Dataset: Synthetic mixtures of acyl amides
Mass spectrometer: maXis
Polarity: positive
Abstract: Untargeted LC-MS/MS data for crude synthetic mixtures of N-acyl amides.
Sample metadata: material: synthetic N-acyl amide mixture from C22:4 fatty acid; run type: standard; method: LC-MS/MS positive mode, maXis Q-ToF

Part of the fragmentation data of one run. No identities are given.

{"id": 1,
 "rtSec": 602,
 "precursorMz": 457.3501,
 "mz_values": [121.0649, 123.0412, 139.0708, 144.0806, 179.0698, 181.0821, 195.1010, 197.0800, 209.0777, 224.1006, 255.1157, 267.1222, 455.3296, 457.3503],
 "intensity_values": [3, 7, 3, 5, 3, 6, 4, 7, 3, 3, 4, 3, 3, 100]}

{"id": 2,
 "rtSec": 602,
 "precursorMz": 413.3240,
 "mz_values": [123.0433, 163.0756, 169.1697, 179.0680, 181.0851, 187.1817, 193.0873, 209.0795, 221.1182, 223.0913, 251.1307, 255.1207, 411.1878, 413.3251],
 "intensity_values": [5, 3, 3, 5, 6, 4, 5, 6, 3, 3, 4, 3, 3, 100]}

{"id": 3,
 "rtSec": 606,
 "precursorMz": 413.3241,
 "mz_values": [123.0438, 177.0900, 179.0657, 207.0980, 209.0795, 223.0918, 249.1144, 251.0882, 265.1026, 279.1582, 323.1455, 411.2058, 411.3034, 413.3237],
 "intensity_values": [7, 4, 3, 3, 4, 5, 4, 5, 3, 4, 3, 4, 5, 100]}

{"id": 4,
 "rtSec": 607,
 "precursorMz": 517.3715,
 "mz_values": [123.0411, 137.0580, 177.0912, 181.0833, 195.0998, 197.0803, 237.1139, 253.1429, 267.1204, 515.2844, 515.3231, 515.3674, 515.4397, 517.3723],
 "intensity_values": [4, 6, 3, 4, 3, 3, 3, 3, 2, 2, 5, 3, 15, 100]}

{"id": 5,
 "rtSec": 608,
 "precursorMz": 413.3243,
 "mz_values": [123.0408, 137.0557, 153.0542, 181.0824, 197.0809, 209.0793, 223.0942, 237.1074, 255.1200, 267.1156, 279.1461, 283.1154, 411.3066, 413.3238],
 "intensity_values": [7, 5, 3, 7, 4, 5, 5, 4, 4, 4, 3, 4, 5, 100]}

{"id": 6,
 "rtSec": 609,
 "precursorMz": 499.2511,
 "mz_values": [123.0418, 179.0687, 181.0868, 195.0996, 197.0754, 209.0803, 221.1148, 237.1105, 251.1221, 283.1137, 295.1510, 497.2376, 497.2744, 497.3825],
 "intensity_values": [57, 27, 43, 31, 22, 32, 18, 34, 28, 18, 35, 20, 29, 100]}

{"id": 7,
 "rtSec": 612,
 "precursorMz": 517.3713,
 "mz_values": [123.0429, 137.0584, 181.0821, 197.0755, 211.0985, 237.1080, 251.1304, 253.1436, 255.1271, 385.1891, 515.3477, 515.3936, 515.4422, 517.3714],
 "intensity_values": [10, 2, 3, 3, 3, 4, 3, 2, 2, 2, 4, 3, 17, 100]}

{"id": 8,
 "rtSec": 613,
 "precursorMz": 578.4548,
 "mz_values": [123.0424, 179.1049, 209.0769, 237.1091, 246.1837, 247.1871, 255.1210, 438.3364, 439.3398, 538.4233, 539.4305, 575.4135, 576.4161, 578.4555],
 "intensity_values": [4, 2, 2, 2, 68, 10, 2, 4, 2, 5, 4, 57, 28, 100]}

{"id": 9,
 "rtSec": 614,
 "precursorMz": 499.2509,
 "mz_values": [99.0909, 113.1067, 123.0426, 123.0843, 163.0735, 169.1707, 181.0839, 187.1828, 195.0986, 223.0972, 237.1091, 267.1181, 309.1691, 497.2744],
 "intensity_values": [19, 39, 40, 14, 16, 100, 22, 25, 20, 14, 25, 20, 15, 14]}

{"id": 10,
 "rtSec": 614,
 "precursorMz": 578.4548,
 "mz_values": [123.0422, 193.0796, 209.0779, 237.1094, 246.1830, 247.1873, 277.1411, 575.4128, 575.5016, 576.4160, 578.4547],
 "intensity_values": [3, 2, 2, 1, 72, 10, 1, 45, 2, 29, 100]}

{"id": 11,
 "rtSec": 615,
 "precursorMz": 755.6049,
 "mz_values": [226.1814, 298.2724, 333.2809, 338.3067, 386.3419, 388.3558, 405.3837, 420.3839, 421.3894, 717.5118, 752.5275, 753.4805, 753.5922, 755.6057],
 "intensity_values": [1, 3, 1, 2, 1, 1, 4, 3, 1, 1, 3, 1, 1, 100]}

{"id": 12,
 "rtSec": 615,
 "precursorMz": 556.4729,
 "mz_values": [88.1135, 123.0426, 137.0572, 165.0536, 181.0827, 197.0797, 209.0790, 211.0937, 224.2016, 225.2036, 226.1622, 237.1096, 253.1041, 367.2064],
 "intensity_values": [9, 12, 12, 8, 13, 7, 7, 7, 100, 9, 7, 10, 7, 6]}

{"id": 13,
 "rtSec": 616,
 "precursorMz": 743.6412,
 "mz_values": [123.0412, 144.0800, 193.0871, 197.0790, 209.0779, 237.1096, 253.1043, 325.1629, 381.1931, 740.6623, 741.5486, 741.6074, 741.6678, 743.6407],
 "intensity_values": [2, 1, 1, 1, 2, 1, 1, 1, 1, 1, 1, 1, 1, 100]}

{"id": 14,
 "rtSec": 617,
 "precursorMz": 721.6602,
 "mz_values": [123.0425, 195.1068, 197.0806, 387.2541, 387.3730, 388.3576, 389.3606, 390.3662, 405.3840, 406.3860, 407.3892, 719.5233, 721.6602],
 "intensity_values": [3, 2, 3, 3, 2, 64, 17, 3, 100, 32, 4, 6, 32]}

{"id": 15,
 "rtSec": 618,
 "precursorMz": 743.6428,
 "mz_values": [123.0412, 181.0838, 197.0791, 209.0783, 237.1091, 251.1265, 253.1045, 741.3591, 741.6031, 741.6855, 743.6420],
 "intensity_values": [1, 1, 1, 1, 1, 1, 1, 1, 1, 1, 100]}

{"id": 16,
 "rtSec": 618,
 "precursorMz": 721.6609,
 "mz_values": [387.2503, 387.3728, 388.3586, 389.3615, 390.3661, 405.3840, 406.3875, 407.3906, 719.5225, 721.6609],
 "intensity_values": [3, 3, 60, 18, 3, 100, 27, 3, 2, 24]}

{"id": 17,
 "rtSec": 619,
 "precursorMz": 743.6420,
 "mz_values": [743.6418],
 "intensity_values": [100]}

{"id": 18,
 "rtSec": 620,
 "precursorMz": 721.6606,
 "mz_values": [387.3749, 388.3586, 389.3615, 390.3653, 405.3842, 406.3871, 407.3914, 721.6605],
 "intensity_values": [3, 62, 18, 2, 100, 28, 4, 25]}

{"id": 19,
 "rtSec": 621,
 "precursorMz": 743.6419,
 "mz_values": [743.6418],
 "intensity_values": [100]}

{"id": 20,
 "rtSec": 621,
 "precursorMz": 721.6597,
 "mz_values": [387.3738, 388.3579, 389.3615, 390.3676, 405.3846, 406.3878, 407.3929, 721.6596],
 "intensity_values": [3, 65, 16, 2, 100, 27, 4, 23]}

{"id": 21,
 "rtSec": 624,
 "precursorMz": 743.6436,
 "mz_values": [743.6434],
 "intensity_values": [100]}

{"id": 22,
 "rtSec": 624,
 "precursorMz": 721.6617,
 "mz_values": [387.3748, 388.3588, 389.3626, 390.3663, 405.3854, 406.3886, 407.3923, 721.6618],
 "intensity_values": [3, 61, 17, 2, 100, 29, 4, 25]}

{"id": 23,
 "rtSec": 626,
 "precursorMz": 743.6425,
 "mz_values": [743.6424],
 "intensity_values": [100]}

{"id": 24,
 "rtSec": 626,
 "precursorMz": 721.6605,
 "mz_values": [387.3745, 388.3582, 389.3613, 390.3650, 405.3847, 406.3883, 407.3918, 721.6600],
 "intensity_values": [3, 62, 18, 2, 100, 27, 4, 23]}

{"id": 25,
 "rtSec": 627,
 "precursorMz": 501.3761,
 "mz_values": [123.0422, 137.0576, 181.0818, 183.0629, 197.0784, 209.0817, 211.0940, 237.1106, 251.1252, 255.1181, 277.1407, 499.2516, 499.3647, 501.3772],
 "intensity_values": [4, 2, 3, 2, 2, 2, 2, 2, 2, 2, 2, 2, 3, 100]}

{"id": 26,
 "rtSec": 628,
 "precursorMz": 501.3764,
 "mz_values": [123.0410, 124.0469, 137.0550, 181.0820, 195.1001, 197.0804, 209.0752, 223.0971, 237.1105, 253.1442, 255.1256, 369.1912, 499.3564, 501.3762],
 "intensity_values": [3, 2, 2, 3, 2, 3, 2, 2, 3, 2, 3, 3, 2, 100]}

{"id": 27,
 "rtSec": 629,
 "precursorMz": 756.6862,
 "mz_values": [88.1128, 226.1812, 296.2591, 298.2744, 299.2779, 322.3105, 333.2785, 338.3054, 339.3126, 391.2221, 402.3734, 420.3850, 421.3857, 753.5892],
 "intensity_values": [28, 22, 19, 100, 19, 20, 17, 39, 10, 10, 14, 80, 29, 8]}

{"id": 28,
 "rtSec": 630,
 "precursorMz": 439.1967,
 "mz_values": [121.0648, 123.0420, 181.0847, 193.0855, 197.0813, 209.0793, 211.0944, 223.0958, 237.1089, 251.0904, 251.1264, 253.1051, 267.1202, 437.2187],
 "intensity_values": [95, 84, 58, 44, 37, 100, 41, 69, 58, 58, 69, 40, 60, 54]}

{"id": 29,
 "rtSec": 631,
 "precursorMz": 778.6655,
 "mz_values": [137.0561, 211.0932, 293.1364, 320.2555, 440.3481, 441.3527, 442.3651, 443.3682, 444.3690, 678.5847, 743.6501, 747.6716, 775.6408, 778.6680],
 "intensity_values": [3, 2, 2, 4, 3, 3, 68, 14, 4, 2, 2, 7, 6, 100]}

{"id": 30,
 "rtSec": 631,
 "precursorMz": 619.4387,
 "mz_values": [123.0424, 181.0842, 224.1999, 237.1117, 267.1216, 269.1385, 323.1495, 329.1639, 540.0051, 616.5368, 617.3259, 617.4286, 617.5069, 619.4387],
 "intensity_values": [3, 2, 7, 3, 3, 2, 3, 2, 4, 3, 3, 4, 3, 100]}

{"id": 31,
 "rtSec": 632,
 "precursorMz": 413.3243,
 "mz_values": [95.0890, 123.0415, 153.0538, 195.1004, 197.1152, 209.0782, 217.1080, 221.1125, 223.0925, 255.1226, 297.1064, 411.2375, 411.2788, 413.3251],
 "intensity_values": [2, 9, 3, 2, 3, 7, 3, 3, 3, 3, 2, 3, 2, 100]}

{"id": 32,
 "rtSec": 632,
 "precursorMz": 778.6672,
 "mz_values": [123.0411, 153.0529, 179.0718, 237.1100, 320.2607, 442.3667, 443.3682, 444.3710, 747.6697, 775.5637, 775.6414, 775.6901, 776.6384, 778.6685],
 "intensity_values": [2, 2, 2, 2, 3, 87, 27, 3, 8, 3, 5, 3, 3, 100]}

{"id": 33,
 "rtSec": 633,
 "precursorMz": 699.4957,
 "mz_values": [123.0421, 137.0577, 181.0850, 193.0829, 195.0958, 209.0777, 211.0951, 253.1048, 329.2505, 367.2251, 369.1969, 369.2402, 697.6483, 699.4962],
 "intensity_values": [10, 5, 8, 6, 5, 10, 6, 6, 8, 25, 7, 6, 15, 100]}

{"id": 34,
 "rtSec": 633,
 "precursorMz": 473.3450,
 "mz_values": [121.1000, 123.0413, 137.0552, 139.0763, 144.0808, 165.0499, 181.0818, 197.0805, 209.0810, 223.0927, 255.1209, 471.2175, 471.3294, 473.3451],
 "intensity_values": [2, 4, 2, 2, 5, 2, 3, 2, 4, 2, 3, 2, 4, 100]}

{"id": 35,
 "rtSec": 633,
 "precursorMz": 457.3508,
 "mz_values": [121.0614, 123.0413, 137.0556, 179.0682, 193.0849, 195.1005, 197.0784, 209.0819, 237.1119, 255.1223, 267.1184, 295.1530, 455.3308, 457.3503],
 "intensity_values": [2, 5, 3, 2, 3, 3, 3, 3, 3, 3, 2, 3, 3, 100]}

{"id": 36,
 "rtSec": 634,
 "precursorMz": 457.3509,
 "mz_values": [121.0627, 123.0414, 137.0578, 163.0733, 179.0679, 181.0861, 197.0786, 209.0805, 213.1145, 237.1098, 251.0939, 267.1206, 455.3361, 457.3507],
 "intensity_values": [2, 7, 2, 2, 2, 4, 3, 4, 2, 3, 2, 4, 3, 100]}

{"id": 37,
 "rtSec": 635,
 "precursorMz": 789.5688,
 "mz_values": [137.0585, 382.3083, 456.3441, 457.3487, 479.3557, 640.4978, 748.6749, 753.5893, 754.5934, 755.5964, 785.6118, 786.6177, 787.6152, 789.5696],
 "intensity_values": [5, 5, 8, 3, 3, 3, 2, 100, 43, 11, 3, 15, 13, 38]}

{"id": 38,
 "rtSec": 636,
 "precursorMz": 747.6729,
 "mz_values": [123.0404, 137.0580, 179.0719, 193.0848, 197.0780, 209.0775, 223.0938, 255.1178, 295.1500, 743.6431, 744.6445, 745.4028, 745.6470, 747.6725],
 "intensity_values": [1, 1, 1, 1, 1, 1, 1, 1, 1, 2, 22, 1, 8, 100]}

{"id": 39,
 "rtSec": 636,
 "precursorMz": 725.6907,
 "mz_values": [123.0418, 237.1093, 388.3600, 389.3665, 390.3732, 391.3772, 405.3826, 406.3891, 407.3994, 408.4040, 409.4011, 685.4371, 722.6589, 725.6907],
 "intensity_values": [6, 5, 5, 8, 60, 17, 9, 12, 100, 28, 4, 4, 6, 30]}

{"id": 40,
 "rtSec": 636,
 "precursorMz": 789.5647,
 "mz_values": [255.1198, 456.3434, 479.3595, 639.4869, 640.4933, 641.4996, 753.5900, 754.5933, 755.5942, 756.6019, 786.6064, 787.6045, 789.5667],
 "intensity_values": [3, 3, 2, 2, 10, 6, 100, 56, 13, 3, 4, 3, 36]}

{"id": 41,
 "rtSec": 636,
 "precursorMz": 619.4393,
 "mz_values": [123.0428, 137.0567, 179.0689, 181.0825, 193.0811, 265.1035, 540.0057, 559.4663, 616.4886, 616.5351, 617.4552, 617.5118, 617.5486, 619.4395],
 "intensity_values": [4, 3, 3, 2, 2, 2, 7, 2, 2, 2, 3, 2, 2, 100]}

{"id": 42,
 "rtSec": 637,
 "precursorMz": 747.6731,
 "mz_values": [137.0564, 144.0805, 744.6433, 745.5099, 745.5795, 745.6477, 747.6724],
 "intensity_values": [1, 1, 10, 1, 1, 4, 100]}

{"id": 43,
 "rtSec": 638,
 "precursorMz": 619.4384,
 "mz_values": [123.0439, 137.0574, 177.0910, 235.1314, 237.1109, 293.1700, 422.3428, 539.9982, 558.0157, 617.3475, 617.4188, 617.4808, 617.5113, 619.4383],
 "intensity_values": [3, 2, 1, 2, 2, 2, 2, 4, 2, 2, 5, 2, 2, 100]}

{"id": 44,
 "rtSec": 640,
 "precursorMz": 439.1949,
 "mz_values": [121.0621, 123.0418, 179.0689, 181.0849, 193.0820, 205.0840, 209.0801, 221.1179, 223.0913, 235.1331, 237.1084, 293.1349, 309.1664, 437.2221],
 "intensity_values": [41, 100, 32, 50, 50, 34, 74, 41, 45, 47, 55, 40, 33, 57]}

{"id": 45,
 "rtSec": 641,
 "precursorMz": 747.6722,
 "mz_values": [744.6444, 745.6463, 747.6724],
 "intensity_values": [2, 1, 100]}

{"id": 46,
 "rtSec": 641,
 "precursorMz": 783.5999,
 "mz_values": [423.3345, 424.3305, 443.3702, 452.3155, 469.3387, 470.3442, 747.6700, 748.6770, 753.5928, 779.6663, 780.6755, 781.5237, 781.6973, 783.5996],
 "intensity_values": [5, 2, 1, 1, 5, 1, 3, 2, 1, 1, 2, 1, 1, 100]}

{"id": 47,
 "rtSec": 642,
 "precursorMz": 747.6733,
 "mz_values": [744.6440, 747.6732],
 "intensity_values": [1, 100]}

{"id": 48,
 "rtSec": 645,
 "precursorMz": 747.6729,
 "mz_values": [747.6727],
 "intensity_values": [100]}

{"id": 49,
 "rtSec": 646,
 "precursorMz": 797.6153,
 "mz_values": [138.0918, 177.0898, 295.1525, 437.3506, 438.3391, 439.3430, 466.2893, 466.3373, 483.3544, 484.3573, 779.6009, 795.5456, 795.7097, 797.6155],
 "intensity_values": [1, 1, 1, 8, 3, 1, 1, 1, 4, 1, 1, 1, 1, 100]}

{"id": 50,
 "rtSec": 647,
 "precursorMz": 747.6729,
 "mz_values": [747.6727],
 "intensity_values": [100]}

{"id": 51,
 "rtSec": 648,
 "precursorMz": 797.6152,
 "mz_values": [121.0646, 123.0406, 177.0930, 195.1014, 295.1510, 437.3488, 438.3401, 466.2966, 483.3532, 761.6422, 795.4001, 795.5439, 795.7217, 797.6146],
 "intensity_values": [3, 4, 2, 3, 2, 10, 3, 12, 3, 3, 3, 8, 5, 100]}

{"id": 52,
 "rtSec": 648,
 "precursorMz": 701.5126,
 "mz_values": [123.0403, 177.0895, 193.0838, 197.0797, 207.0983, 209.0807, 329.1520, 355.2578, 369.2400, 370.2429, 671.3818, 698.5675, 699.5876, 701.5112],
 "intensity_values": [8, 3, 4, 6, 3, 4, 4, 4, 59, 16, 5, 4, 10, 100]}

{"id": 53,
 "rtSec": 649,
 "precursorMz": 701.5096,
 "mz_values": [123.0415, 137.0555, 197.0753, 209.0781, 247.1316, 341.1578, 355.2617, 369.1852, 369.2411, 370.2461, 371.2510, 699.5706, 699.6172, 701.5124],
 "intensity_values": [5, 2, 2, 4, 4, 3, 4, 3, 67, 14, 3, 5, 5, 100]}

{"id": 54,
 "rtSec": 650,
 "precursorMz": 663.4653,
 "mz_values": [123.0434, 193.0869, 197.0773, 209.0804, 237.1144, 253.1063, 295.1502, 311.2963, 329.2542, 365.1963, 660.5290, 661.4414, 661.5443, 663.4644],
 "intensity_values": [3, 3, 2, 3, 3, 2, 2, 2, 2, 2, 3, 4, 3, 100]}

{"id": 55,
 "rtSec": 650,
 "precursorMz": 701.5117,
 "mz_values": [123.0417, 181.0838, 197.0764, 209.0793, 247.1272, 351.2275, 355.2595, 369.2414, 370.2438, 371.2488, 601.4203, 698.5765, 699.5740, 701.5120],
 "intensity_values": [2, 2, 1, 1, 1, 1, 4, 58, 14, 2, 2, 1, 3, 100]}

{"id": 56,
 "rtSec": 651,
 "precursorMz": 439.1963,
 "mz_values": [123.0410, 137.0570, 165.0520, 179.0697, 181.0854, 183.0637, 193.0840, 195.0987, 197.0788, 209.0797, 223.0961, 237.1094, 251.1259, 437.2317],
 "intensity_values": [100, 50, 55, 61, 56, 42, 90, 52, 63, 59, 53, 77, 53, 83]}

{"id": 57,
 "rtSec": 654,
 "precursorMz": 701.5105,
 "mz_values": [179.0668, 195.0982, 355.2610, 356.2614, 369.2403, 370.2424, 371.2457, 521.3599, 561.3856, 699.5997, 699.6436, 701.5097],
 "intensity_values": [1, 1, 4, 2, 46, 11, 2, 1, 1, 1, 1, 100]}

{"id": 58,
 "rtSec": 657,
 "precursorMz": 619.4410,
 "mz_values": [121.0657, 123.0427, 179.1053, 181.0856, 197.0780, 209.0801, 321.1666, 329.1610, 477.9969, 540.0038, 616.5217, 617.4020, 617.5141, 619.4406],
 "intensity_values": [2, 3, 1, 2, 2, 1, 1, 2, 1, 3, 2, 3, 2, 100]}

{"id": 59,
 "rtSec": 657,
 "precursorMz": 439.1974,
 "mz_values": [121.0637, 123.0424, 137.0551, 181.0842, 193.0826, 209.0784, 235.0975, 237.1107, 251.1316, 265.1055, 267.1267, 277.1407, 379.1723, 437.2213],
 "intensity_values": [85, 100, 46, 60, 45, 87, 46, 67, 56, 43, 43, 44, 43, 54]}

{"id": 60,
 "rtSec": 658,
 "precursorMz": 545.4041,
 "mz_values": [123.0429, 179.0751, 181.0826, 195.1000, 197.0808, 209.0778, 235.0938, 281.1338, 283.1192, 487.4068, 543.3287, 543.3914, 543.4394, 545.4058],
 "intensity_values": [5, 1, 2, 2, 2, 3, 1, 2, 2, 1, 2, 3, 3, 100]}

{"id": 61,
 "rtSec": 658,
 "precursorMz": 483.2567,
 "mz_values": [123.0424, 177.0898, 181.0837, 193.0836, 209.0785, 223.0937, 235.1321, 237.1110, 251.1265, 279.1212, 295.1532, 351.1838, 481.2621, 483.2546],
 "intensity_values": [83, 46, 92, 50, 58, 48, 47, 100, 49, 51, 60, 42, 56, 43]}

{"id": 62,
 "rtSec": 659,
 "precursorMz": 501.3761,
 "mz_values": [123.0417, 125.0213, 137.0569, 181.0847, 195.0986, 197.0805, 209.0791, 223.0939, 237.1096, 238.1182, 277.1426, 319.1382, 443.3505, 501.3762],
 "intensity_values": [5, 2, 3, 3, 2, 3, 2, 2, 3, 2, 2, 2, 2, 100]}

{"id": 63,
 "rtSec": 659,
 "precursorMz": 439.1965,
 "mz_values": [121.0637, 123.0426, 137.0580, 181.0833, 193.0828, 209.0771, 223.0962, 237.1100, 251.1237, 253.1065, 267.1246, 437.2117, 437.2414, 439.1965],
 "intensity_values": [42, 85, 79, 100, 52, 93, 45, 47, 51, 47, 42, 92, 64, 55]}

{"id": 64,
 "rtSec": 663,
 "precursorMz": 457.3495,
 "mz_values": [123.0412, 165.0513, 181.0834, 193.0856, 195.0992, 197.0798, 209.0799, 237.1113, 253.1034, 253.1415, 325.1659, 455.2525, 455.3374, 457.3491],
 "intensity_values": [5, 3, 4, 3, 2, 2, 4, 3, 3, 2, 2, 2, 2, 100]}

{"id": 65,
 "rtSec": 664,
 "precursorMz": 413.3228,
 "mz_values": [123.0413, 137.0619, 179.0677, 191.0648, 193.0900, 207.1004, 209.0789, 223.0952, 237.1115, 251.0867, 255.1189, 411.1993, 411.2374, 413.3235],
 "intensity_values": [5, 4, 3, 3, 3, 3, 7, 7, 3, 4, 3, 3, 3, 100]}

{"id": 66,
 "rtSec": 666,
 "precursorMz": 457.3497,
 "mz_values": [121.0624, 123.0415, 124.0473, 137.0585, 181.0817, 183.0625, 195.0966, 197.0781, 209.0787, 211.0964, 223.0959, 255.1157, 455.2413, 457.3493],
 "intensity_values": [2, 6, 2, 3, 3, 2, 3, 3, 3, 2, 2, 2, 2, 100]}

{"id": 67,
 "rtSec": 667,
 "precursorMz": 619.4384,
 "mz_values": [181.0816, 223.0912, 255.1204, 311.1449, 317.1728, 323.1448, 329.1536, 540.0060, 616.5331, 617.3282, 617.4274, 617.4781, 617.5311, 619.4387],
 "intensity_values": [2, 2, 2, 2, 2, 2, 2, 2, 3, 2, 4, 2, 3, 100]}

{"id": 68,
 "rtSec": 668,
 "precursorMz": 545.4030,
 "mz_values": [123.0411, 191.0665, 193.0856, 195.1003, 197.0799, 209.0798, 221.1199, 279.1599, 283.1209, 291.1590, 309.1649, 543.3335, 543.3864, 545.4028],
 "intensity_values": [2, 1, 2, 1, 2, 2, 2, 1, 2, 1, 1, 2, 3, 100]}

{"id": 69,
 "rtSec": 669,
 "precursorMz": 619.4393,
 "mz_values": [123.0414, 181.0832, 197.0799, 209.0779, 263.1276, 295.1516, 313.1609, 329.1591, 559.4421, 616.5366, 617.3687, 617.4261, 617.4980, 619.4395],
 "intensity_values": [2, 2, 2, 1, 1, 2, 1, 2, 2, 2, 2, 3, 2, 100]}

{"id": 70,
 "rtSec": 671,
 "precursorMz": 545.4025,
 "mz_values": [123.0406, 181.0856, 193.0839, 195.1034, 197.0765, 209.0787, 223.0959, 281.1430, 353.1876, 542.3056, 543.3360, 543.3890, 543.4450, 545.4023],
 "intensity_values": [3, 1, 2, 2, 2, 3, 1, 2, 1, 2, 2, 2, 2, 100]}

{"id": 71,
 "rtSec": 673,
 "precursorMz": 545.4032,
 "mz_values": [123.0414, 165.0893, 181.0843, 209.0816, 267.1198, 305.1382, 311.1473, 349.1810, 443.3483, 487.4188, 489.3031, 543.4270, 543.4755, 545.4017],
 "intensity_values": [3, 1, 2, 2, 2, 1, 1, 1, 1, 1, 1, 2, 2, 100]}

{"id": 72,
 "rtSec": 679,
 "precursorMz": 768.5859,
 "mz_values": [195.1028, 198.1860, 226.2153, 273.2229, 360.3289, 361.3318, 378.3373, 396.3056, 436.3211, 437.3208, 438.3388, 765.5321, 766.5454, 768.5924],
 "intensity_values": [7, 9, 8, 12, 75, 23, 23, 9, 56, 12, 12, 23, 14, 100]}

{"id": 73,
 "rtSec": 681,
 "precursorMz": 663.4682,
 "mz_values": [123.0433, 181.0846, 195.1031, 197.0846, 221.1099, 235.0970, 279.1213, 329.1595, 351.1740, 660.5248, 661.3457, 661.4030, 661.4495, 663.4666],
 "intensity_values": [3, 3, 3, 2, 2, 3, 3, 2, 2, 2, 2, 3, 4, 100]}

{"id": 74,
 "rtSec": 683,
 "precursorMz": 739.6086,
 "mz_values": [737.5024, 737.5927, 739.6088],
 "intensity_values": [1, 1, 100]}

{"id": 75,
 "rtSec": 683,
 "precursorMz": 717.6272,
 "mz_values": [133.1006, 135.1146, 147.1175, 217.1937, 315.2668, 384.3247, 385.3550, 386.3409, 387.3444, 388.3503, 403.3680, 404.3711, 405.3782, 717.6268],
 "intensity_values": [2, 2, 2, 2, 3, 5, 4, 80, 22, 5, 100, 31, 7, 20]}

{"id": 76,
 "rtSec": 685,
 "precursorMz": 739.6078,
 "mz_values": [739.6077],
 "intensity_values": [100]}

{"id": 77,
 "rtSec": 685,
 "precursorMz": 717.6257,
 "mz_values": [315.2677, 385.3562, 386.3409, 387.3442, 388.3495, 403.3673, 404.3704, 405.3771, 717.6276],
 "intensity_values": [3, 3, 80, 22, 4, 100, 30, 5, 17]}

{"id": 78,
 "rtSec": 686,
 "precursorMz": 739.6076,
 "mz_values": [739.6079],
 "intensity_values": [100]}

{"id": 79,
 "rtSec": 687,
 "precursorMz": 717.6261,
 "mz_values": [315.2669, 385.3564, 386.3406, 387.3439, 388.3491, 403.3671, 404.3703, 405.3762, 717.6260],
 "intensity_values": [4, 3, 83, 24, 4, 100, 29, 5, 16]}

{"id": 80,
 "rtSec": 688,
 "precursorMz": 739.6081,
 "mz_values": [739.6078],
 "intensity_values": [100]}

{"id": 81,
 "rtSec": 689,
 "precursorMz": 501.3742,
 "mz_values": [123.0417, 137.0575, 181.0850, 193.0802, 195.1002, 197.0778, 228.0211, 239.0827, 255.1181, 295.1461, 305.1614, 313.1709, 369.1540, 501.3740],
 "intensity_values": [2, 2, 1, 1, 2, 2, 1, 1, 1, 2, 2, 1, 1, 100]}

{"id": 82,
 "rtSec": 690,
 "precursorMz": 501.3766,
 "mz_values": [123.0412, 137.0566, 181.0836, 195.0977, 209.0803, 223.0989, 235.1288, 237.1126, 255.1200, 293.1620, 295.1520, 499.2542, 499.3498, 501.3755],
 "intensity_values": [4, 2, 3, 3, 2, 2, 1, 1, 2, 1, 3, 2, 2, 100]}

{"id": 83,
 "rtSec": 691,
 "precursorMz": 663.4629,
 "mz_values": [123.0419, 137.0566, 195.0967, 221.1247, 265.1343, 291.1616, 295.1514, 329.1584, 341.1588, 419.1631, 661.3304, 661.3888, 661.4602, 663.4642],
 "intensity_values": [5, 3, 2, 2, 2, 2, 2, 2, 2, 2, 2, 3, 4, 100]}

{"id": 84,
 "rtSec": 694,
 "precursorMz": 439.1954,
 "mz_values": [123.0426, 137.0574, 177.0890, 181.0833, 193.0799, 195.1011, 209.0785, 221.1156, 237.1102, 251.1257, 267.1209, 281.1352, 309.1709, 437.2448],
 "intensity_values": [100, 25, 19, 31, 32, 19, 42, 19, 41, 37, 28, 20, 21, 32]}

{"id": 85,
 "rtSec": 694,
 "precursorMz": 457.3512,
 "mz_values": [121.0637, 123.0420, 125.0203, 137.0597, 163.0740, 181.0845, 193.0896, 197.0790, 209.0805, 235.1269, 237.1086, 267.1214, 455.2544, 457.3512],
 "intensity_values": [2, 6, 2, 4, 2, 3, 2, 3, 2, 2, 3, 3, 2, 100]}

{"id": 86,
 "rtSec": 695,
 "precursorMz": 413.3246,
 "mz_values": [123.0417, 165.0501, 179.0710, 193.0852, 197.0741, 209.0790, 211.0937, 223.0975, 235.1312, 237.1088, 267.1213, 283.1155, 411.1559, 413.3250],
 "intensity_values": [6, 3, 3, 2, 2, 5, 3, 2, 2, 3, 2, 2, 2, 100]}

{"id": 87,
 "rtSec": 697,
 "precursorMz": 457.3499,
 "mz_values": [121.0626, 123.0415, 137.0569, 181.0846, 183.0625, 193.0848, 197.0762, 209.0801, 223.0959, 255.1239, 269.1368, 455.2275, 455.3302, 457.3498],
 "intensity_values": [2, 5, 3, 4, 2, 3, 2, 4, 2, 2, 2, 2, 3, 100]}

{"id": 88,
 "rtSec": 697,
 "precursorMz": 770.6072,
 "mz_values": [88.1128, 123.0420, 197.0803, 237.1135, 316.2250, 360.3286, 361.3314, 438.3357, 439.3384, 440.3431, 767.7232, 770.6055],
 "intensity_values": [2, 2, 2, 2, 2, 5, 2, 74, 19, 3, 2, 100]}

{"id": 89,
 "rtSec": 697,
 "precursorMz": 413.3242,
 "mz_values": [123.0434, 193.0828, 195.0972, 197.0741, 205.0862, 209.0836, 217.1029, 223.0957, 251.0887, 255.1198, 265.1017, 411.2008, 411.2428, 413.3247],
 "intensity_values": [5, 3, 2, 2, 3, 4, 2, 6, 2, 2, 2, 3, 3, 100]}

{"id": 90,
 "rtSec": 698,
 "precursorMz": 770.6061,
 "mz_values": [123.0417, 195.1030, 209.0793, 360.3292, 438.3354, 439.3369, 440.3422, 739.6185, 770.6054],
 "intensity_values": [2, 2, 2, 3, 81, 29, 3, 3, 100]}

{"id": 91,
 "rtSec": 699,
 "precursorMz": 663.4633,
 "mz_values": [123.0412, 181.0843, 323.1436, 383.1438, 439.2027, 440.2089, 495.2643, 496.2713, 551.3273, 552.3251, 607.3918, 608.3939, 661.4363, 663.4657],
 "intensity_values": [4, 3, 4, 4, 12, 4, 35, 14, 23, 8, 17, 8, 3, 100]}
